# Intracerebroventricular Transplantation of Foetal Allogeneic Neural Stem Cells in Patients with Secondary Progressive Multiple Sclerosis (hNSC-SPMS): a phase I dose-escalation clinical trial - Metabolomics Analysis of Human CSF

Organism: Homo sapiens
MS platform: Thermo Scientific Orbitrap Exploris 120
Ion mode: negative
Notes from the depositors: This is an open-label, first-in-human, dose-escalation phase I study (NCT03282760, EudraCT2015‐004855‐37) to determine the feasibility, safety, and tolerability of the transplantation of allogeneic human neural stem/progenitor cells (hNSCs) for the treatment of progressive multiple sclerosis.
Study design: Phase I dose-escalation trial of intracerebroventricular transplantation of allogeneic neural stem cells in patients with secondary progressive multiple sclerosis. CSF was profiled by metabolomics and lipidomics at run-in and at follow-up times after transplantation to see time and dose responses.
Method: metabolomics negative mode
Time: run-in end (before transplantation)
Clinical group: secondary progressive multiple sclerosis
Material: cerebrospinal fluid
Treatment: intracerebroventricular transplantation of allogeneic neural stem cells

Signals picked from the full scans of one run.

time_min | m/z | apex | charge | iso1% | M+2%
0.70 | 199.0587 | 1.2e6 | - | - | -
0.70 | 226.9964 | 1.2e6 | - | - | -
0.70 | 197.0432 | 1.2e6 | - | - | -
0.70 | 233.0303 | 1.2e6 | - | - | -
0.70 | 184.0591 | 1.1e6 | - | - | -
0.70 | 165.0769 | 9.2e5 | - | - | -
0.70 | 296.1351 | 8.2e5 | - | - | -
0.70 | 245.0642 | 7.7e5 | - | - | -
0.70 | 233.0779 | 6.8e5 | - | - | -
0.70 | 255.0122 | 6.7e5 | - | - | -
0.70 | 183.0275 | 4.7e5 | - | - | -
0.70 | 102.0278 | 2.5e5 | - | - | -
0.70 | 211.0216 | 2.4e5 | - | - | -
0.70 | 532.9464 | 1.5e5 | - | - | -
0.70 | 111.0088 | 1.5e6 | - | - | -
0.70 | 85.0295 | 1.3e6 | - | - | -
0.70 | 145.0142 | 1.0e6 | - | - | -
0.70 | 353.0725 | 9.0e5 | - | - | -
0.70 | 245.0778 | 8.3e5 | - | - | -
0.70 | 143.0212 | 7.7e5 | - | - | -
0.70 | 241.0121 | 7.6e5 | - | - | -
0.70 | 219.0146 | 6.6e5 | - | - | -
0.70 | 480.9906 | 4.7e5 | - | - | -
0.70 | 83.0139 | 4.4e5 | - | - | -
0.70 | 130.9442 | 3.6e5 | - | - | -
0.70 | 171.1027 | 2.9e5 | - | - | -
0.70 | 428.9770 | 2.7e5 | - | - | -
0.70 | 221.0667 | 2.0e5 | - | - | -
0.70 | 668.9577 | 1.9e5 | - | - | -
0.70 | 97.0295 | 1.6e5 | - | - | -
0.71 | 495.0061 | 1.3e6 | - | - | -
0.71 | 164.0717 | 1.2e6 | - | - | -
0.71 | 316.9843 | 9.1e5 | - | - | -
0.71 | 398.9874 | 8.4e5 | - | - | -
0.71 | 642.9811 | 8.4e5 | - | - | -
0.71 | 510.0252 | 4.3e5 | - | - | -
0.71 | 586.9550 | 3.5e5 | - | - | -
0.71 | 830.9484 | 3.5e5 | - | - | -
0.71 | 246.0747 | 3.4e5 | - | - | -
0.71 | 740.9783 | 2.0e5 | - | - | -
0.71 | 466.9751 | 1.7e5 | - | - | -
0.71 | 778.9556 | 1.5e5 | - | - | -
0.71 | 436.9642 | 1.4e6 | - | - | -
0.71 | 600.9707 | 1.1e6 | - | - | -
0.71 | 591.0249 | 7.5e5 | - | - | -
0.71 | 411.9907 | 7.2e5 | - | - | -
0.71 | 428.0220 | 7.1e5 | - | - | -
0.71 | 382.9561 | 6.9e5 | - | - | -
0.71 | 464.9592 | 6.7e5 | - | - | -
0.71 | 748.9454 | 6.5e5 | - | - | -
0.71 | 370.9923 | 6.5e5 | - | - | -
0.71 | 682.9742 | 5.5e5 | - | - | -
0.71 | 504.9519 | 5.4e5 | - | - | -
0.71 | 221.0019 | 4.8e5 | - | - | -
0.71 | 542.9286 | 4.8e5 | - | - | -
0.71 | 778.9921 | 4.5e5 | - | - | -
0.71 | 788.9382 | 4.5e5 | - | - | -
0.71 | 408.9693 | 4.0e5 | - | - | -
0.71 | 386.9429 | 4.0e5 | - | - | -
0.71 | 577.0100 | 3.9e5 | - | - | -
0.71 | 422.9487 | 3.8e5 | - | - | -
0.71 | 590.9396 | 3.3e5 | - | - | -
0.71 | 234.9812 | 3.2e5 | - | - | -
0.71 | 572.9753 | 3.1e5 | - | - | -
0.71 | 764.9767 | 3.1e5 | - | - | -
0.71 | 549.0144 | 2.8e5 | - | - | -
0.71 | 534.9410 | 2.8e5 | - | - | -
0.71 | 576.9728 | 2.8e5 | - | - | -
0.71 | 452.9955 | 2.6e5 | - | - | -
0.71 | 394.9535 | 2.4e5 | - | - | -
0.71 | 443.0135 | 2.4e5 | - | - | -
0.71 | 426.9353 | 2.1e5 | - | - | -
0.71 | 912.9511 | 2.1e5 | - | - | -
0.72 | 288.9894 | 6.7e5 | - | - | -
0.72 | 546.9624 | 6.2e5 | - | - | -
0.72 | 624.9319 | 6.0e5 | - | - | -
0.72 | 490.9723 | 4.5e5 | - | - | -
0.72 | 531.9570 | 2.5e5 | - | - | -
0.72 | 304.9399 | 2.4e5 | - | - | -
0.72 | 124.0016 | 2.3e5 | - | - | -
0.72 | 74.0248 | 2.2e5 | - | - | -
0.72 | 613.9602 | 2.1e5 | - | - | -
0.72 | 452.9382 | 2.1e5 | - | - | -
0.72 | 630.9809 | 2.0e5 | - | - | -
0.72 | 731.9039 | 1.6e5 | - | - | -
0.72 | 618.9340 | 1.5e5 | - | - | -
0.72 | 75.0088 | 1.2e6 | - | - | -
0.72 | 244.9631 | 3.8e5 | - | - | -
0.72 | 326.9663 | 3.7e5 | - | - | -
0.72 | 894.9010 | 3.3e5 | - | - | -
0.72 | 340.9455 | 2.6e5 | - | - | -
0.72 | 572.9181 | 2.3e5 | - | - | -
0.72 | 287.9771 | 2.1e5 | - | - | -
0.72 | 672.9413 | 1.9e5 | - | - | -
0.73 | 467.0112 | 5.9e5 | - | - | -
0.73 | 85.0293 | 4.4e5 | - | - | -
0.73 | 320.9971 | 4.2e5 | - | - | -
0.73 | 100.0097 | 3.7e5 | - | - | -
0.73 | 300.9530 | 3.4e5 | - | - | -
0.73 | 218.9499 | 3.4e5 | - | - | -
0.73 | 521.9246 | 3.3e5 | - | - | -
0.73 | 561.9814 | 2.9e5 | - | - | -
0.73 | 596.9199 | 2.4e5 | - | - | -
0.73 | 616.9155 | 2.4e5 | - | - | -
0.73 | 709.8921 | 2.4e5 | - | - | -
0.73 | 570.9237 | 2.3e5 | - | - | -
0.73 | 752.8412 | 2.1e5 | - | - | -
0.73 | 736.9238 | 1.9e5 | - | - | -
0.73 | 537.4496 | 1.8e5 | - | - | -
0.73 | 638.9472 | 1.6e6 | - | - | -
0.73 | 584.9393 | 1.0e6 | - | - | -
0.73 | 272.9581 | 8.7e5 | - | - | -
0.73 | 474.9411 | 8.2e5 | - | - | -
0.73 | 190.9550 | 5.3e5 | - | - | -
0.73 | 690.9034 | 5.0e5 | - | - | -
0.73 | 908.9181 | 4.1e5 | - | - | -
0.73 | 608.9004 | 3.7e5 | - | - | -
0.73 | 596.9369 | 3.2e5 | - | - | -
0.73 | 676.9056 | 3.0e5 | - | - | -
0.73 | 648.8931 | 2.8e5 | - | - | -
0.73 | 572.9588 | 2.6e5 | - | - | -
0.73 | 645.4308 | 2.5e5 | - | - | -
0.73 | 760.8847 | 2.4e5 | - | - | -
0.73 | 658.9759 | 2.4e5 | - | - | -
0.73 | 604.8665 | 2.3e5 | - | - | -
0.73 | 616.9441 | 1.9e5 | - | - | -
0.73 | 519.9707 | 1.9e5 | - | - | -
0.74 | 502.9361 | 6.6e5 | - | - | -
0.74 | 580.9053 | 6.0e5 | - | - | -
0.74 | 528.9323 | 5.1e5 | - | - | -
0.74 | 533.9861 | 4.8e5 | - | - | -
0.74 | 525.0167 | 3.1e5 | - | - | -
0.74 | 750.8936 | 3.1e5 | - | - | -
0.74 | 812.8989 | 2.8e5 | - | - | -
0.74 | 483.9657 | 2.7e5 | - | - | -
0.74 | 346.9738 | 2.6e5 | - | - | -
0.74 | 129.0056 | 2.3e5 | - | - | -
0.74 | 563.9336 | 2.2e5 | - | - | -
0.74 | 594.9031 | 2.2e5 | - | - | -
0.74 | 525.4691 | 2.0e5 | - | - | -
0.74 | 248.9395 | 1.9e5 | - | - | -
0.74 | 330.9427 | 1.9e5 | - | - | -
0.74 | 508.9382 | 1.6e5 | - | - | -
0.74 | 354.9611 | 1.3e6 | - | - | -
0.74 | 507.9270 | 3.6e5 | - | - | -
0.74 | 635.9043 | 3.4e5 | - | - | -
0.74 | 601.9110 | 3.1e5 | - | - | -
0.74 | 85.0295 | 2.9e5 | - | - | -
0.74 | 615.9893 | 2.8e5 | - | - | -
0.74 | 152.9782 | 2.5e5 | - | - | -
0.74 | 878.8700 | 2.5e5 | - | - | -
0.74 | 544.9634 | 2.1e5 | - | - | -
0.74 | 593.8950 | 2.0e5 | - | - | -
0.74 | 869.9298 | 1.6e5 | - | - | -
0.74 | 91.0221 | 1.2e6 | - | - | -
0.74 | 720.9503 | 9.4e5 | - | - | -
0.74 | 577.9494 | 8.7e5 | - | - | -
0.74 | 100.9856 | 7.9e5 | - | - | -
0.74 | 360.9895 | 6.3e5 | - | - | -
0.74 | 164.9781 | 6.1e5 | - | - | -
0.74 | 728.8804 | 6.1e5 | 1 | 38 | -
0.74 | 569.9339 | 6.0e5 | - | - | -
0.74 | 538.9648 | 5.7e5 | - | - | -
0.74 | 603.9277 | 5.5e5 | 1 | 51 | -
0.74 | 644.9287 | 5.1e5 | - | - | -
0.74 | 606.9415 | 4.8e5 | - | - | -
0.74 | 640.4580 | 4.0e5 | - | - | -
0.74 | 768.8727 | 3.7e5 | - | - | -
0.74 | 696.9320 | 3.4e5 | - | - | -
0.74 | 592.9542 | 3.4e5 | - | - | -
0.74 | 524.9957 | 3.4e5 | - | - | -
0.74 | 369.9801 | 3.4e5 | - | - | -
0.74 | 870.9408 | 3.2e5 | - | - | -
0.74 | 686.8695 | 3.1e5 | - | - | -
0.74 | 543.9375 | 2.9e5 | - | - | -
0.74 | 762.8743 | 2.6e5 | - | - | -
0.74 | 932.8788 | 2.6e5 | - | - | -
0.74 | 736.8963 | 2.5e5 | - | - | -
0.74 | 803.8759 | 2.4e5 | - | - | -
0.74 | 487.9308 | 2.4e5 | - | - | -
0.74 | 526.8973 | 2.3e5 | - | - | -
0.74 | 839.9038 | 2.2e5 | - | - | -
0.74 | 684.4158 | 2.1e5 | - | - | -
0.74 | 613.8911 | 2.0e5 | - | - | -
0.75 | 434.9486 | 1.4e6 | - | - | -
0.75 | 704.9191 | 1.3e6 | - | - | -
0.75 | 556.9442 | 1.2e6 | - | - | -
0.75 | 744.9116 | 8.6e5 | 1 | 51 | -
0.75 | 802.9534 | 7.9e5 | 1 | 29 | -
0.75 | 557.9536 | 7.7e5 | - | - | -
0.75 | 558.9612 | 7.4e5 | - | - | -
0.75 | 826.9150 | 7.3e5 | - | - | -
0.75 | 662.9084 | 7.2e5 | - | - | -
0.75 | 540.9130 | 6.9e5 | - | - | -
0.75 | 142.9962 | 6.7e5 | - | - | -
0.75 | 493.9939 | 6.2e5 | - | - | -
0.75 | 642.9120 | 5.2e5 | - | - | -
0.75 | 466.9538 | 4.6e5 | - | - | -
0.75 | 656.9103 | 4.5e5 | 1 | 65 | -
0.75 | 854.9094 | 4.5e5 | - | - | -
